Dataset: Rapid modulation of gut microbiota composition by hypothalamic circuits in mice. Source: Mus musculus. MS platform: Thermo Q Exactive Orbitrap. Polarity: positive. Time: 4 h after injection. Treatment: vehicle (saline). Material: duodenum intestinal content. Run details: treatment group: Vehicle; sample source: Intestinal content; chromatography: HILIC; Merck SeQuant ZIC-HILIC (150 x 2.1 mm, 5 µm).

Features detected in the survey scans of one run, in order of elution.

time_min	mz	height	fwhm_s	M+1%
2.89	165.0621	1.9e5	13	-
2.89	114.0372	1.9e5	13	-
2.89	162.0029	1.6e5	13	-
2.89	122.0600	1.4e5	13	-
2.89	403.1960	1.1e5	16	-
2.89	136.0427	1.1e5	16	-
2.89	228.1228	1.0e5	13	-
2.89	162.0475	9.8e4	13	-
2.89	327.1659	8.6e4	13	-
2.89	116.1070	5.7e4	39	-
2.89	95.0572	4.6e4	59	-
2.94	102.0914	7.2e5	180	-
2.94	482.2946	4.6e5	29	-
2.94	382.4402	2.7e5	10	-
2.94	675.3341	2.5e5	13	38
2.94	326.1343	2.1e5	13	-
2.94	203.1026	1.6e5	16	-
2.94	151.0752	1.6e5	13	-
2.94	122.0270	1.1e5	16	-
2.94	490.2323	1.0e5	23	-
2.94	601.4396	7.2e4	13	-
2.94	106.0524	6.7e4	55	-
2.94	154.0863	4.4e4	46	-
2.94	73.0842	3.9e4	85	-
2.94	72.0444	3.8e4	23	-
2.94	151.0865	3.5e4	29	-
2.99	132.1019	1.6e6	19	-
2.99	118.0862	1.3e6	29	-
2.99	215.1025	1.2e6	16	-
2.99	120.0655	7.0e5	16	-
2.99	210.1487	5.8e5	13	-
2.99	60.0447	3.8e5	23	-
2.99	147.0763	2.2e5	23	-
2.99	406.1702	2.2e5	13	-
2.99	272.1602	1.7e5	19	-
2.99	371.1920	1.6e5	13	-
2.99	243.1336	1.4e5	32	-
2.99	286.1759	1.2e5	35	-
2.99	627.3689	7.5e4	20	-
2.99	263.0695	7.0e4	13	-
2.99	80.0369	4.2e4	78	-
2.99	109.0716	3.8e4	95	-
3.05	208.0603	1.1e6	13	-
3.05	126.0549	3.2e5	13	-
3.05	375.1295	2.9e5	16	-
3.05	433.1332	2.9e5	13	-
3.05	108.0807	2.5e5	19	-
3.05	642.3272	1.8e5	16	-
3.05	343.1971	1.4e5	23	-
3.05	198.0761	1.2e5	23	-
3.05	520.2746	6.9e4	16	-
3.05	173.0920	6.0e4	114	-
3.05	181.1335	4.4e4	55	-
3.10	137.0457	1.5e6	16	-
3.10	283.1031	6.2e5	16	-
3.10	311.1964	1.9e5	13	-
3.10	167.0896	6.4e4	144	-
3.10	400.3204	4.9e4	55	-
3.10	176.1134	4.1e4	72	-
3.10	71.0605	3.8e4	65	-
3.16	83.0626	1.0e6	49	-
3.16	290.2842	9.2e5	13	-
3.16	318.3152	9.0e5	10	-
3.16	83.0629	8.4e5	23	-
3.16	102.0913	8.0e5	16	-
3.16	84.0574	7.4e5	121	-
3.16	91.0511	6.9e5	10	-
3.16	212.2372	4.9e5	13	-
3.16	67.0418	3.7e5	124	-
3.16	308.2209	3.2e5	16	-
3.16	162.1276	2.3e5	23	-
3.16	91.0499	1.9e5	13	-
3.16	143.0814	1.8e5	19	-
3.16	114.1265	1.2e5	10	-
3.16	476.3054	9.9e4	16	-
3.16	498.2322	7.2e4	16	-
3.21	496.2720	1.4e6	26	28
3.21	375.1866	3.5e5	13	-
3.21	496.3085	3.3e5	10	23
3.21	637.4680	2.1e5	16	-
3.21	157.0971	1.4e5	22	-
3.21	288.1546	1.3e5	16	-
3.21	115.0632	8.0e4	55	-
3.21	211.1328	4.0e4	19	-
3.26	100.0756	1.1e6	29	-
3.26	298.3465	5.2e5	10	-
3.26	304.1495	3.2e5	16	-
3.26	212.1391	2.0e5	32	-
3.26	371.2283	1.9e5	26	-
3.26	182.1539	1.9e5	10	-
3.26	531.3512	9.1e4	19	-
3.26	537.2991	7.9e4	26	-
3.26	531.3421	7.2e4	22	-
3.32	122.0690	1.1e6	10	-
3.32	72.0808	8.8e5	161	-
3.32	300.1915	3.0e5	19	-
3.32	440.2483	2.0e5	16	-
3.32	335.0216	1.8e5	13	-
3.32	152.0706	1.8e5	23	-
3.32	125.0961	1.5e5	39	-
3.37	103.0632	6.0e5	16	-
3.37	61.0270	5.6e5	13	-
3.37	560.3361	3.0e5	16	-
3.37	529.2940	2.2e5	16	-
3.37	78.0662	1.0e5	13	-
3.37	198.1237	7.8e4	20	-
3.37	222.1487	5.1e4	85	-
3.37	132.0655	3.7e4	26	-
3.42	515.3148	1.1e6	13	31
3.42	224.0835	9.0e5	10	-
3.42	118.0685	5.7e5	13	-
3.42	320.1271	4.4e5	13	-
3.42	270.3152	2.3e5	13	-
3.42	480.2774	1.7e5	13	-
3.42	209.1284	1.4e5	13	-
3.42	280.1906	7.4e4	16	-
3.42	462.2664	7.4e4	13	-
3.42	396.3105	6.7e4	16	-
3.42	698.3525	5.5e4	19	-
3.42	203.1027	4.7e4	26	-
3.42	169.0971	4.2e4	59	-
3.48	132.1019	1.7e6	39	-
3.48	368.3521	1.6e6	13	25
3.48	486.2331	1.3e6	13	25
3.48	240.0356	5.0e5	17	-
3.48	190.0709	4.4e5	10	-
3.48	370.3677	3.5e5	13	-
3.48	283.1034	3.3e5	13	-
3.48	498.2902	2.7e5	17	30
3.48	113.0709	2.5e5	20	-
3.48	400.1419	2.5e5	17	-
3.48	130.0499	2.4e5	17	-
3.48	238.1588	2.4e5	13	-
3.48	208.0638	2.3e5	10	-
3.48	136.1121	1.9e5	16	-
3.48	387.1693	1.7e5	13	-
3.48	217.1182	1.6e5	17	-
3.48	700.3369	1.5e5	13	-
3.48	227.1024	1.4e5	39	-
3.48	176.0375	1.2e5	20	-
3.48	533.3246	9.7e4	36	47
3.48	357.1763	9.0e4	13	-
3.48	397.2442	7.1e4	20	-
3.48	267.1716	5.3e4	157	-
3.53	139.0502	1.3e6	13	-
3.53	364.3206	3.3e5	13	-
3.53	207.1855	2.2e5	17	-
3.53	382.3310	1.7e5	13	-
3.53	148.0604	1.5e5	13	-
3.53	395.1666	1.3e5	13	-
3.53	126.0661	1.1e5	20	-
3.53	244.1289	1.1e5	17	-
3.53	104.0528	1.1e5	17	-
3.53	204.1748	8.5e4	17	-
3.53	373.2079	7.0e4	10	-
3.53	192.1747	6.7e4	23	-
3.53	134.0270	5.6e4	17	-
3.53	486.2917	5.2e4	33	-
3.53	302.1708	5.2e4	20	-
3.53	124.0869	4.6e4	52	-
3.53	413.2390	3.9e4	13	-
3.53	253.1704	3.5e4	20	-
3.59	256.2632	1.2e6	13	16
3.59	180.1382	6.5e5	17	9
3.59	353.0832	6.3e5	17	-
3.59	79.0291	4.1e5	36	-
3.59	483.2967	2.4e5	56	10
3.59	320.2945	2.1e5	20	29
3.59	240.1227	1.7e5	13	-
3.59	367.2376	1.5e5	13	-
3.59	241.1698	1.1e5	13	-
3.59	454.2659	8.7e4	13	-
3.59	272.1237	8.1e4	13	-
3.59	474.4307	7.7e4	13	-
3.59	212.1435	6.2e4	20	-
3.59	67.0292	6.2e4	72	-
3.64	228.2322	1.7e6	10	-
3.64	140.0706	5.6e5	13	-
3.64	248.2138	3.5e5	13	-
3.64	256.2996	2.5e5	17	-
3.64	286.1395	1.2e5	20	-
3.64	331.1607	9.3e4	17	-
3.64	226.1437	5.5e4	29	-
3.64	272.1126	5.1e4	13	-
3.64	355.0789	4.9e4	13	-
3.64	427.2549	4.6e4	20	-
3.64	276.1010	4.0e4	26	-
3.64	312.2894	3.8e4	13	-
3.70	428.3884	1.2e6	13	29
3.70	115.0502	3.6e5	13	-
3.70	154.1226	3.6e5	26	11
3.70	262.1929	2.1e5	13	-
3.70	193.1699	1.9e5	23	-
3.70	257.1128	1.9e5	16	-
3.70	103.9552	9.5e4	33	-
3.70	290.1539	8.9e4	17	-
3.70	512.2675	5.2e4	33	-
3.70	105.9535	3.6e4	36	-
3.76	289.2271	1.3e6	13	19
3.76	414.3727	1.2e6	13	29
